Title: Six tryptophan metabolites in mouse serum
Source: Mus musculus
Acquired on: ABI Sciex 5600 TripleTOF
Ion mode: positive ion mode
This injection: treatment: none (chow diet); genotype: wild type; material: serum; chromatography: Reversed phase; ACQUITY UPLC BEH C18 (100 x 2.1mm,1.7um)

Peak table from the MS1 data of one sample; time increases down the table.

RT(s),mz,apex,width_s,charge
16,310.1113,1.1e2,16,-
16,295.8422,7.2e1,18,-
16,139.1106,6.4e1,26,-
16,132.9028,3.9e1,13,-
16,132.9310,3.2e1,31,-
16,183.9618,2.9e1,10,-
18,147.9485,5.3e1,23,-
21,69.0116,3.6e1,16,-
21,121.0997,3.1e1,21,-
23,332.0955,1.0e2,34,-
23,336.1292,6.3e1,31,-
23,91.0534,5.3e1,18,-
23,446.1147,5.2e1,21,-
23,519.1417,4.2e1,21,-
23,314.1471,3.9e1,21,-
26,98.9611,1.3e2,26,-
26,162.9699,6.5e1,26,-
26,255.8324,4.9e1,21,-
26,164.9202,3.9e1,34,-
29,303.8847,1.1e2,44,-
29,196.9129,1.1e2,13,-
29,145.1309,6.0e1,18,-
29,98.9694,4.5e1,26,-
29,75.0434,4.3e1,16,-
29,86.0596,3.1e1,18,-
29,74.9520,3.0e1,26,-
31,373.1009,3.7e1,28,-
34,64.0046,3.7e1,16,-
34,72.0805,2.2e1,26,-
36,139.9883,4.1e1,13,-
39,419.3147,8.8e1,23,-
39,412.7618,7.6e1,23,-
39,363.7892,6.9e1,18,-
39,338.8412,5.3e1,16,-
39,257.2452,5.0e1,10,-
39,141.9352,4.3e1,10,-
39,85.9405,2.8e1,18,-
42,413.2606,7.3e1,13,-
42,69.0119,3.8e1,10,-
42,256.8884,3.7e1,13,-
42,53.9386,3.1e1,13,-
44,270.8873,3.9e1,16,-
44,174.9516,2.6e1,16,-
47,194.1171,7.7e2,10,-
47,193.9229,1.4e2,28,-
47,277.8565,1.0e2,13,-
49,53.8440,1.1e2,8,-
52,146.1649,9.7e2,10,-
52,358.2008,2.5e2,8,-
52,436.3402,1.6e2,8,-
52,392.2865,1.4e2,23,-
52,56.9643,1.2e2,13,-
62,156.0419,1.2e3,21,-
65,320.9674,1.1e3,13,-
70,98.9845,5.5e2,8,-
73,219.0981,4.1e2,21,-
73,157.0098,4.0e2,16,-
75,61.0104,1.1e3,16,-
75,119.0887,6.5e2,26,-
75,115.0497,5.6e2,8,-
75,189.0874,4.0e2,8,-
78,616.1583,1.3e3,8,-
78,236.9976,1.3e3,26,-
78,62.9894,9.7e2,10,-
78,330.0731,9.1e2,10,-
78,702.0415,9.1e2,13,-
78,395.0800,5.1e2,23,-
78,78.7783,4.5e2,13,-
78,375.0541,4.1e2,21,-
78,155.0422,3.1e2,8,-
78,62.0181,2.8e2,13,-
80,427.0139,9.9e2,28,-
80,298.5683,8.8e2,13,-
80,733.1079,8.3e2,10,-
80,704.0398,6.2e2,16,-
80,405.0224,6.0e2,23,-
80,355.0752,5.9e2,18,-
80,246.9315,3.2e2,16,-
80,279.9692,2.8e2,21,-
80,142.9379,2.4e2,21,-
80,164.9207,1.9e2,18,-
83,101.0027,6.3e2,16,-
83,152.0544,5.9e2,23,-
83,312.1706,4.5e2,16,-
83,247.5131,4.0e2,21,-
83,338.9870,3.9e2,21,-
83,135.0022,3.9e2,18,-
83,404.1687,2.1e2,18,-
83,333.0876,1.7e2,18,-
86,402.0144,5.8e2,18,-
86,339.0916,3.6e2,23,-
86,131.9294,2.5e2,16,-
86,81.6127,2.3e2,18,-
86,147.0787,2.0e2,13,-
88,219.0204,4.7e2,10,-
88,295.0640,3.5e2,18,-
88,53.0133,3.3e2,41,-
88,305.9653,2.8e2,21,-
88,261.0369,2.1e2,26,-
91,349.0953,4.5e2,16,-
91,113.9631,4.4e2,21,-
91,177.9929,3.5e2,16,-
91,331.9559,2.9e2,16,-
91,185.0351,2.9e2,13,-
93,324.0145,1.0e3,16,-
93,426.0083,9.8e2,26,-
93,185.9850,2.8e2,18,-
93,217.0204,2.7e2,23,-
93,332.0941,2.4e2,13,-
96,205.9868,1.0e3,18,1
96,309.0936,5.4e2,16,-
96,310.0314,4.0e2,13,-
96,113.0210,2.2e2,18,-
96,133.9647,2.1e2,18,-
96,110.9751,1.7e2,13,-
99,234.9891,1.0e3,13,-
99,382.0181,8.4e2,21,-
99,393.9824,7.6e2,10,-
99,219.0178,4.2e2,10,-
99,139.0027,4.0e2,39,-
99,188.9838,3.8e2,13,-
99,287.9809,3.2e2,31,-
99,129.0183,2.7e2,16,-
99,378.9345,2.6e2,21,-
99,111.0073,2.2e2,23,-
99,116.9625,2.0e2,13,-
99,102.0545,1.7e2,31,-
99,127.0371,1.7e2,18,-
99,157.9897,1.4e2,16,-
101,438.9763,1.1e3,16,-
101,104.0526,4.2e2,21,-
104,269.5672,1.3e3,8,-
104,310.0888,6.9e2,8,-
104,299.5703,6.7e2,8,-
104,361.0011,3.4e2,16,-
106,91.0540,1.2e3,8,-
106,233.1132,9.0e2,13,-
106,381.0898,8.8e2,13,-
106,702.0489,7.7e2,16,-
106,312.1704,6.3e2,10,-
106,84.0442,5.8e2,8,-
106,365.1103,5.0e2,16,-
106,152.0317,2.8e2,16,-
106,307.9876,2.6e2,13,-
106,313.1454,1.8e2,18,-
109,162.1115,5.0e2,13,-
109,205.0611,3.5e2,36,-
109,724.0320,2.2e2,23,-
109,68.9959,1.3e2,34,-
111,272.9675,7.1e2,16,-
111,352.0084,4.8e2,8,-
114,241.1554,8.5e2,13,-
114,140.0678,2.4e2,26,-
117,169.0574,2.1e2,10,-
119,307.0444,8.3e2,16,-
119,55.0079,1.1e2,13,-
122,127.0362,5.8e2,10,-
122,383.1127,3.8e2,13,-
122,451.0944,3.5e2,13,-
122,175.9755,2.4e2,8,-
122,87.0439,2.3e2,16,-
122,149.0191,2.2e2,10,-
122,145.0485,2.0e2,26,-
122,320.0189,1.8e2,10,-
124,185.0414,5.1e2,8,-
124,86.0597,5.0e2,18,-
124,249.1850,1.4e2,23,-
130,155.0810,7.3e2,8,-
130,221.0912,5.3e2,13,-
130,167.4158,4.8e2,18,-
130,362.1162,4.7e2,18,-
130,131.6901,4.7e2,18,-
130,329.1413,2.8e2,16,-
130,232.0277,2.4e2,13,-
130,119.0876,1.9e2,10,-
130,283.9881,1.8e2,21,-
130,164.9212,1.5e2,23,-
132,470.1850,8.2e2,13,-
132,135.4488,6.2e2,10,-
132,163.0753,4.8e2,21,-
132,635.1345,4.7e2,16,-
132,334.1465,4.6e2,10,-
132,122.9618,4.3e2,13,-
132,115.0081,4.0e2,8,-
132,384.2465,3.7e2,18,-
135,295.1570,8.6e2,16,-
135,316.1360,6.5e2,16,-
135,277.1455,4.0e2,16,-
135,278.5713,1.1e2,10,-
135,77.3423,6.0e1,41,-
137,158.9613,6.0e2,78,-
137,97.0284,1.1e2,47,-
140,131.9287,2.0e2,41,-
140,316.9871,9.8e1,13,-
143,141.9579,1.0e3,54,1
143,280.9935,2.9e2,16,-
143,240.1196,2.5e2,10,-
143,332.9570,1.9e2,44,-
143,159.1126,1.5e2,16,-
143,133.9262,1.0e2,16,-
